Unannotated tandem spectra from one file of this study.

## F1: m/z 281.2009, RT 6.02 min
281.1999/100.0
265.1871/4.8
253.1757/39.2
240.0007/2.9
221.0776/2.3
212.1128/2.3
211.1361/2.9
209.1188/6.7
195.1597/2.3
170.1026/13.6
156.0837/5.5
147.9931/6.7
144.0833/6.7
143.0694/5.9
136.1159/3.3
130.0662/7.9
129.1041/2.7
129.0722/12.4
127.0535/8.7
124.1103/5.7
110.0954/8.9

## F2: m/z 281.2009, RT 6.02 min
281.2011/100.0
253.1700/4.2
238.1578/3.4
236.1378/9.6
225.1479/1.8
223.0911/3.2
210.1240/7.3
194.1299/2.3
194.0895/10.0
180.0825/7.5
150.1246/1.5
132.0850/9.5
124.1123/13.6
119.0836/6.9
107.0737/7.0

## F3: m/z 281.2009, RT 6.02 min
281.2016/100.0
265.1791/6.7
263.1357/7.7
253.1703/12.8
240.1375/14.7
237.1353/7.1
236.1315/5.6
235.1328/8.4
226.1125/8.1
221.0792/18.4
210.1270/6.1
208.1112/6.8
198.0626/3.2
182.0965/12.8
181.1233/3.3
181.0857/11.1
174.0814/9.2
170.0928/5.7
144.0786/15.6
138.1261/16.8
130.0685/8.2
122.0910/3.3
118.0710/6.0
111.1030/11.1
109.0969/7.7
107.0692/6.3

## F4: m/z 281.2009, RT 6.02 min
281.2006/100.0
274.0451/3.8
270.7127/2.6
254.1685/2.6
253.1900/3.3
239.1207/8.3
238.1217/3.1
236.1377/7.2
222.1205/7.1
208.1181/2.9
194.0893/5.1
193.0879/12.4
185.0782/2.5
183.0860/5.7
171.1098/6.9
170.0952/5.6
161.9933/2.0
144.0791/2.7
137.1295/1.8
129.0684/5.3
124.8437/3.5
120.0778/7.9
110.0979/13.0

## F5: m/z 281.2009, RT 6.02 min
281.1997/100.0
253.1705/27.4
250.1638/9.7
236.9694/5.6
236.1282/4.4
225.1339/23.3
210.1303/28.9
208.1065/19.6
205.0981/4.9
182.1013/10.0
167.0870/3.8
160.0740/6.6
158.0929/21.3
145.0794/6.4
144.0744/11.8
124.1134/16.9
123.0983/20.0
120.0773/4.5
110.0959/28.6
107.1029/4.8
107.0806/4.8

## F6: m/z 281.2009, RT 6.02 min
281.2015/100.0
254.1801/4.3
236.1451/7.7
227.1382/9.5
223.1878/2.7
223.1488/11.2
208.1153/1.9
170.0939/8.1
154.0626/9.1
150.1236/1.6
144.0750/1.9
124.1144/1.8

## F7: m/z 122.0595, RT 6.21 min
103.1311/7.5
102.1283/100.0

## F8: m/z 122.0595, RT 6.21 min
122.0587/100.0
104.9806/18.8

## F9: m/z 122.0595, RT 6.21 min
122.0584/100.0
112.7098/11.3

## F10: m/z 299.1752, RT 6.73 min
299.1751/100.0

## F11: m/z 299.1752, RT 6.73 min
299.1762/73.2
282.1613/56.1
281.1619/66.2
265.1462/68.1
253.1653/72.9
253.1338/68.0
252.1431/36.9
237.1185/33.0
236.1405/55.9
220.1079/46.2
219.0997/33.0
211.1015/29.5
210.1250/37.3
186.1135/61.7
186.0867/49.4
184.1099/61.3
160.0794/37.5
159.0883/28.0
155.0941/46.7
155.0653/27.1
144.0795/42.4
139.1104/52.2
135.1123/72.0
131.1048/100.0
130.0591/75.0
117.0927/82.9
106.0621/43.2
105.0676/27.4

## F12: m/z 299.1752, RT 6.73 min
282.1617/18.2
281.1691/100.0
272.1196/16.3
263.7129/10.5
254.1711/14.6
252.1471/13.7
252.0918/24.2
250.1173/11.5
242.1237/24.5
239.1584/9.4
239.1116/14.1
238.1232/84.5
237.1112/14.6
226.1165/29.3
212.0939/22.2
211.1237/24.5
198.0865/10.7
158.0961/38.4
158.0558/28.1
144.0769/22.0
135.1158/18.8
134.0951/64.4
133.1023/52.3
125.0918/46.7
122.0932/53.1
109.8974/15.3
107.0862/50.0
103.0759/36.3

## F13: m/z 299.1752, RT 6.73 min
299.1742/100.0
284.1725/53.8
281.1671/36.7
263.1534/9.7
254.1683/14.1
252.1389/13.5
248.1001/29.4
239.1466/11.6
238.1143/20.2
225.1441/20.0
219.0849/14.7
209.0830/8.3
208.1034/26.4
207.1042/20.9
187.0783/19.6
184.1145/17.2
184.0741/17.3
182.0935/10.8
181.1925/34.1
181.0854/11.2
170.0974/19.0
160.0737/13.7
158.0969/44.0
156.0778/12.5
137.1097/8.9
136.1087/29.2
130.0712/19.9
124.1107/11.1

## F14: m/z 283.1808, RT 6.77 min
283.1811/100.0
280.1879/24.1
279.1852/97.1

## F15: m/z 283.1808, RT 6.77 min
283.1804/100.0
268.9924/7.3
265.1772/4.2
248.1345/18.1
226.1206/10.6
222.7985/4.8
222.1219/18.8
221.1012/12.0
220.0991/5.5
212.1052/8.2
192.9615/5.6
183.0594/28.6
167.0531/4.3
160.0723/36.2
158.1201/5.9
158.0915/9.8
146.0609/47.8
134.0931/24.1
131.0791/3.7
130.0619/7.6
124.8951/3.3
123.0924/5.5
106.0682/18.7

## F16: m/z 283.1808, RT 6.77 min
283.1790/100.0
265.1827/5.8
250.1033/18.8
240.1305/10.9
240.0194/18.2
228.1304/26.0
223.1263/10.8
222.1252/43.8
212.0658/20.8
210.0830/10.3
190.1154/8.9
185.0749/16.4
181.0792/27.9
169.1559/27.9
167.0707/6.2
160.1245/13.1
160.0860/9.1
158.0548/6.4
157.0804/24.4
154.0636/62.1
147.0642/11.5
136.1085/28.4
130.0396/12.7

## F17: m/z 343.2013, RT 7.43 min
343.2021/100.0

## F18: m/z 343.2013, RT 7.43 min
228.1122/4.1
227.1297/4.9
211.0866/3.5
205.0798/4.5
200.0725/5.5
198.0590/7.2
197.1014/4.9
186.0634/3.7
177.0545/8.5
174.0880/3.9
173.0819/11.6
171.0676/10.3
161.0803/4.1
160.0756/100.0
159.0641/7.3
157.0836/8.4
148.0726/7.5
147.0764/4.9
146.0603/32.2
143.0680/5.4
142.0662/10.1
132.0774/5.0
115.0535/29.1
111.0785/14.6
105.0695/11.7

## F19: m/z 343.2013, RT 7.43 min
343.2044/4.5
325.1924/17.0
300.1514/4.7
284.1285/20.5
274.0391/7.7
238.1109/6.5
237.1106/3.7
234.0912/6.8
227.0799/7.4
223.0596/6.8
202.0835/4.9
199.0866/3.8
189.0968/7.6
176.0541/16.5
174.0843/7.1
173.1128/9.9
167.0740/6.4
161.0799/10.5
160.0758/100.0
146.1506/5.8
144.0797/12.5
144.0432/20.9
142.0578/6.6
135.1105/3.7
135.0791/5.4
117.0549/9.4
111.0761/16.8
107.0870/6.7

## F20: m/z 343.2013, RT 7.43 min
298.1816/3.7
283.8013/6.2
282.1451/12.2
280.9325/3.6
256.1334/10.3
222.9077/4.3
220.0741/10.0
189.0737/16.9
182.1184/7.9
175.0198/8.8
174.0541/18.0
162.0794/5.6
160.9662/4.3
160.8426/3.9
160.1875/3.3
160.0753/100.0
153.0856/9.8
148.0726/9.6
147.0681/10.0
135.0800/8.6
133.0821/7.5
117.0619/6.5
115.0546/10.2
107.0465/7.1

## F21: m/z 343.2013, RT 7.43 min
343.2033/15.8
283.1432/10.7
247.2095/4.9
247.1694/9.1
239.1274/21.8
214.1238/6.2
210.0962/10.8
199.0821/14.1
186.0503/10.1
174.0509/11.8
162.0913/14.0
161.0733/13.9
160.1143/14.6
160.0766/100.0
146.0581/26.6
133.0768/20.5
131.0483/9.2
126.9188/3.4
115.0556/10.3
112.0859/4.9
111.0859/9.2
106.0632/19.7

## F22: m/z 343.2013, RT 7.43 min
313.1466/4.2
301.0813/3.9
300.1630/7.0
296.9178/11.5
254.1127/7.4
249.1049/5.8
240.0982/4.3
233.0741/15.6
174.0480/20.1
161.0739/10.3
160.0769/100.0
159.0730/17.9
146.0553/30.8
135.0801/9.4
133.0586/14.6
132.0821/38.5
127.0266/3.4
115.0536/7.6
111.0831/5.2

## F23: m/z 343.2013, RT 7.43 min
343.2014/4.4
300.1594/21.7
236.1085/11.1
222.0864/12.3
221.1168/12.2
212.1128/13.0
211.1019/5.1
184.0726/5.7
174.8329/9.0
174.0555/15.9
160.9314/3.5
160.0750/100.0
159.0826/5.1
153.0867/3.1
146.0564/7.0
144.1006/3.5
144.0740/8.5
133.0515/28.3
132.0808/4.0
130.0674/7.6
111.0745/5.2
109.0660/27.5

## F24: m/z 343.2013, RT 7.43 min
312.1573/4.2
260.0995/8.0
256.1254/6.7
252.1136/4.4
239.1100/4.3
237.1088/4.0
214.0892/5.8
212.1086/14.1
186.0499/8.3
174.0919/5.7
167.0832/7.0
161.0805/17.8
160.9477/5.1
160.0753/100.0
148.0746/22.0
147.0653/3.3
146.0547/6.5
142.0652/13.3
132.0809/21.6
131.0689/8.3
127.0501/10.4
119.0801/9.3
117.0578/6.7
116.0432/11.9
115.0535/4.9
105.0699/9.4
101.0046/7.8

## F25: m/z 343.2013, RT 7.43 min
300.1560/8.0
273.1618/6.6
256.1302/6.5
240.1041/31.5
225.1071/6.4
213.9487/5.7
203.0880/51.7
197.0961/4.3
186.0906/9.9
180.0957/18.0
174.0571/4.8
170.0793/15.7
162.0824/20.8
161.0736/28.4
160.0728/100.0
132.0755/14.8
127.0519/11.0
121.0515/28.4
115.0641/9.0
110.1294/3.3
110.0933/11.5
109.0982/9.9
108.0788/8.8

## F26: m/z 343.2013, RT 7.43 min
264.1371/13.7
260.1121/8.9
250.1223/17.6
230.1046/18.7
225.0737/7.2
221.0793/9.9
181.0882/7.5
180.0806/13.3
176.1042/4.3
174.0388/5.8
160.0768/100.0
159.0749/5.2
156.0785/9.2
146.0609/3.4
133.0652/6.8
126.0629/10.2
119.0822/5.1
117.0796/3.0
117.0548/8.3
111.0761/6.6

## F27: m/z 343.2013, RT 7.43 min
312.1026/4.5
301.1657/4.2
300.7054/3.9
300.1656/7.7
295.1774/3.8
269.1188/5.4
239.1235/6.5
228.0944/3.2
184.1286/3.4
184.0708/5.8
174.0506/8.8
162.0888/4.6
161.1881/8.1
161.0761/5.5
160.0760/100.0
154.0910/20.4
146.0563/15.1
132.0768/15.7
124.0726/5.4
117.0615/5.7
115.0575/8.1
111.0804/25.7

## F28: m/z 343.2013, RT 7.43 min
294.1405/8.7
251.1297/6.0
242.1251/7.7
236.1125/7.3
201.0752/17.2
192.0534/3.6
184.0722/17.9
174.0519/14.8
161.0832/8.7
160.1900/3.2
160.0746/100.0
134.0599/3.9
132.0780/7.0
130.0634/16.9
115.0512/8.6
111.0812/6.3
109.0603/7.8

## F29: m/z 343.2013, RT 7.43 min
266.1385/13.4
255.9885/12.6
254.0542/4.3
228.1804/3.0
228.1016/28.4
226.1220/3.3
225.0682/12.5
220.2333/3.0
219.2360/10.8
211.1051/11.3
198.0899/16.4
184.1263/9.1
177.0924/4.8
176.0261/3.8
174.0537/5.8
161.0777/10.8
160.0764/100.0
159.0601/10.5
153.0935/6.6
133.0859/15.6
132.0803/10.3
128.8680/4.6
126.0903/4.5
126.0654/9.4
112.0784/4.8
111.0830/3.8
109.0933/8.9

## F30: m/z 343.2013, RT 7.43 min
326.2072/4.0
324.7831/3.9
282.1529/3.9
237.1132/8.7
236.0991/12.0
225.1295/4.2
223.8803/18.5
212.9679/3.4
200.0748/4.7
199.0723/9.6
191.0855/9.3
186.0511/5.5
174.0559/5.8
162.0832/6.2
161.0761/17.8
160.9138/3.4
160.0747/100.0
148.0819/6.3
146.0556/11.2
142.1046/3.2
142.0665/16.4
140.1110/14.1
132.0826/9.9
130.0640/18.1
112.0769/29.7
109.0641/9.2
107.0848/6.3

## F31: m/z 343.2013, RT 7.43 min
308.1907/4.6
235.0923/6.0
226.0835/6.1
211.0883/3.1
200.1015/4.7
186.0852/15.9
184.0728/3.5
183.0660/18.1
182.0555/12.8
174.0547/18.1
172.0777/4.0
161.0727/41.5
161.0373/4.0
160.0759/100.0
146.0551/6.1
129.0663/16.8
125.0547/5.1
115.0482/11.2

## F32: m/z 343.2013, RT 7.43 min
326.1147/4.0
312.1489/19.9
300.1586/8.3
294.1451/6.3
286.1500/17.3
282.1675/3.7
279.1478/7.0
257.1366/9.2
238.1216/6.6
213.1098/3.6
199.1074/11.9
198.0901/16.0
196.0772/4.9
174.0922/6.9
174.0497/28.8
173.0792/14.5
162.8266/4.2
161.0756/48.9
160.0774/100.0
147.0692/6.0
146.0602/21.2
144.0679/14.0
142.0649/12.9
132.0806/15.0
121.0586/6.1
111.0757/6.6

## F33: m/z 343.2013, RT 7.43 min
312.1585/10.6
282.1345/12.3
250.0851/6.8
236.1037/16.8
231.0894/6.0
214.0820/9.6
201.0646/8.2
197.0812/23.9
184.1310/19.5
171.0727/25.2
162.0738/15.3
161.1291/4.7
161.0740/57.3
160.0743/100.0
146.0635/4.3
143.0664/11.1
132.0805/12.0
117.0565/60.4
115.0456/7.2
112.0824/6.4
111.0823/29.8

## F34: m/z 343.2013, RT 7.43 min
311.1360/6.9
300.1424/4.7
298.1493/3.4
252.1306/6.2
238.1293/5.0
238.0810/24.2
237.1136/14.3
228.0992/13.7
198.0925/38.1
196.0783/5.0
186.0780/9.5
182.0910/3.3
174.0470/5.7
161.0798/43.5
160.0733/100.0
149.0749/9.4
148.0786/7.6
132.0835/15.6
117.0528/8.4
111.0784/4.3

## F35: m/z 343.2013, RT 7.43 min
328.2311/7.4
312.1661/12.4
298.9197/32.1
267.1703/4.1
239.1227/35.1
236.1002/12.1
226.1186/5.8
210.0958/16.9
204.0904/9.1
188.1098/14.1
174.0631/10.6
160.0734/100.0
158.1013/4.0
148.1206/5.7
148.0747/36.7
109.0659/14.1
107.0835/17.4

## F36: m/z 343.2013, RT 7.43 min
286.1352/7.0
282.1526/11.5
198.0869/14.0
172.1184/33.4
164.1470/3.3
162.0982/4.1
162.0742/7.1
161.0705/11.2
160.0751/100.0
149.0689/4.2
145.0575/4.8
132.0775/13.3
130.0684/5.8
115.0576/5.1

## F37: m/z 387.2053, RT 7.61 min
387.2046/100.0

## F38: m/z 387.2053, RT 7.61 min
371.2695/4.9
369.1898/7.2
281.7893/3.4
281.0552/23.7
266.1442/6.1
244.0782/3.8
240.8659/8.4
236.1036/4.1
235.1338/4.0
235.0857/13.2
224.9698/5.4
206.1994/3.7
203.0827/12.2
187.0688/3.3
186.0687/29.2
174.0540/7.7
168.0993/9.9
164.0669/14.5
162.0780/3.7
161.0790/8.9
160.0749/100.0
146.0513/5.1
143.0777/7.7
133.0441/8.8
118.0595/8.3
117.0571/10.4
111.0764/19.8
110.0643/11.7

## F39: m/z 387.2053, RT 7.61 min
387.2096/5.1
352.1439/7.7
326.1498/3.9
284.1096/7.3
275.1456/12.0
210.0501/8.7
208.0326/11.2
204.0831/18.0
183.0677/3.9
174.0488/3.8
173.0755/4.8
166.1250/12.4
162.0600/5.6
160.8255/7.0
160.1947/3.5
160.0759/100.0
159.0686/13.5
149.0185/3.5
146.0614/6.5
134.0895/9.7
133.0572/7.6
117.0572/28.1
115.0542/7.7

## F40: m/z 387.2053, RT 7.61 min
387.2037/26.6
370.8844/7.1
326.1635/17.2
313.1518/15.1
276.1186/12.7
265.1215/11.5
225.1146/18.7
219.0542/19.5
216.1287/14.1
210.0997/36.4
204.0840/41.3
187.0972/31.3
174.0534/59.7
161.0594/7.8
160.0765/100.0
150.0930/9.6
147.0662/13.3
146.0522/40.9
144.0516/12.6
143.0706/14.5
132.0795/51.7
128.0851/8.1
128.0458/44.1
126.0895/41.2
121.0436/10.9
112.0756/16.0
111.0761/42.1
106.0785/16.8

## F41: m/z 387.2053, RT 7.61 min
338.1296/9.3
307.1765/50.8
292.1557/59.9
273.1782/20.7
268.1331/23.7
252.1383/16.8
251.0952/45.6
232.1485/24.1
220.0768/41.4
210.1293/38.0
198.0850/23.6
186.0822/16.1
179.0924/21.3
176.0753/31.4
174.0599/14.7
170.0690/50.2
164.0666/10.4
161.0717/27.6
160.0746/100.0
153.1069/8.9
146.0578/55.8
143.0606/25.1
138.0681/23.3
135.0884/8.8
133.0841/19.4
132.0769/28.9
118.0690/14.0
111.0801/31.9

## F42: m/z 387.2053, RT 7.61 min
369.1927/4.9
356.1583/15.6
292.1570/17.7
265.1287/4.2
264.1460/10.2
244.1129/9.9
239.1208/14.4
226.1204/6.8
224.0994/15.1
222.1068/11.7
221.0038/3.8
214.0804/10.9
210.1229/4.3
204.0832/30.2
200.0592/6.8
199.0599/15.9
161.0755/25.8
160.0750/100.0
158.0679/12.1
143.9751/11.1
143.1092/4.6
143.0692/28.5
136.0703/11.9
132.0784/9.1
132.0370/4.6
118.0577/14.2
111.0820/14.3

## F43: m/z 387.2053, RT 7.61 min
356.1496/25.4
345.1611/21.2
345.1132/16.2
344.1606/26.6
326.1555/21.8
301.1594/31.4
293.1624/21.9
291.8922/21.8
249.1062/27.5
237.1090/41.2
236.1059/66.6
189.0756/48.6
185.0766/100.0
161.0801/59.7
160.0750/80.0
158.0513/91.7
130.0615/40.8
129.0501/13.3
115.0513/61.6
113.0910/31.9
111.0771/70.4
107.9879/14.6
100.0402/73.7

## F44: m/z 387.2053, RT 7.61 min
371.2221/26.7
371.1801/30.4
369.1783/54.3
358.2743/16.7
356.1746/70.4
307.8000/15.0
247.0784/17.0
228.1407/34.2
225.0973/18.7
221.1926/19.4
210.0926/15.2
204.0884/36.1
190.0630/76.0
174.0925/18.4
174.0521/30.6
172.9037/15.0
161.0814/100.0
160.0796/46.3
146.0525/22.3
140.9996/83.1
134.8685/14.1
133.0348/25.0
132.0403/86.0
131.0713/18.7
130.0694/21.2
115.0515/35.9

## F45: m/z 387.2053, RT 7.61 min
385.3672/3.3
356.1600/7.0
352.0783/4.0
308.1171/3.4
236.9316/4.7
204.0861/25.2
172.0756/9.0
162.8259/17.7
162.1818/3.4
160.0764/100.0
145.0843/8.5
133.0482/28.9
111.0770/9.8

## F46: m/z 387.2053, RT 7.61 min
369.1761/28.6
350.2349/14.0
327.1539/18.5
309.2558/18.0
268.9056/13.7
250.1270/99.3
219.9152/16.4
209.1256/16.9
176.0710/13.5
174.0823/10.6
160.0745/100.0
151.0905/38.4
135.0828/15.3
134.0940/24.2

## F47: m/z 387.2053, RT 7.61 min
371.1927/21.3
291.1538/23.8
254.1190/6.3
248.1268/6.9
227.7542/6.5
196.0696/8.1
189.0633/7.0
182.0882/12.5
169.0952/12.5
160.0739/94.3
146.0607/17.1
143.0735/100.0
122.0906/13.1
118.0625/30.0
115.0554/17.5

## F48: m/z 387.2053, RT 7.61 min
282.1509/49.5
268.1149/22.6
254.1057/59.4
204.0819/12.0
200.1131/19.5
176.0827/14.7
174.0592/65.1
166.0592/18.0
160.0827/47.1
149.0241/100.0
144.0782/17.7
143.0693/25.5
133.9061/9.6
132.0777/18.2

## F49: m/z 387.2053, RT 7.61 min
370.1727/54.3
369.1902/23.5
341.1964/53.3
298.8570/29.9
236.0979/23.4
190.1109/18.9
176.0670/43.1
174.0496/100.0
160.0664/24.8
142.0956/17.2
142.0633/44.3
138.1299/14.7
137.0558/30.4
133.0680/25.9
132.0404/23.6
109.0590/89.8

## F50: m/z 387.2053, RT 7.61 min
369.1830/63.9
338.1433/89.6
332.0365/32.3
311.0584/68.4
302.1535/30.6
283.1302/44.4
254.9747/35.9
242.1027/22.8
219.0902/17.9
214.1180/18.8
204.0832/100.0
200.0604/21.3
198.0800/62.5
161.0973/25.3
160.0828/36.4
153.1033/20.1
149.0254/55.7
144.0780/24.3
130.0670/75.0
119.0058/31.3
116.0868/34.2

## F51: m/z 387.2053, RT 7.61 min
370.9552/21.4
354.2567/11.8
312.1549/69.5
286.1391/16.2
284.1448/14.9
218.0774/19.3
204.0824/86.8
164.8958/11.3
161.0861/31.6
160.0798/100.0
149.0213/38.2
101.0651/32.3
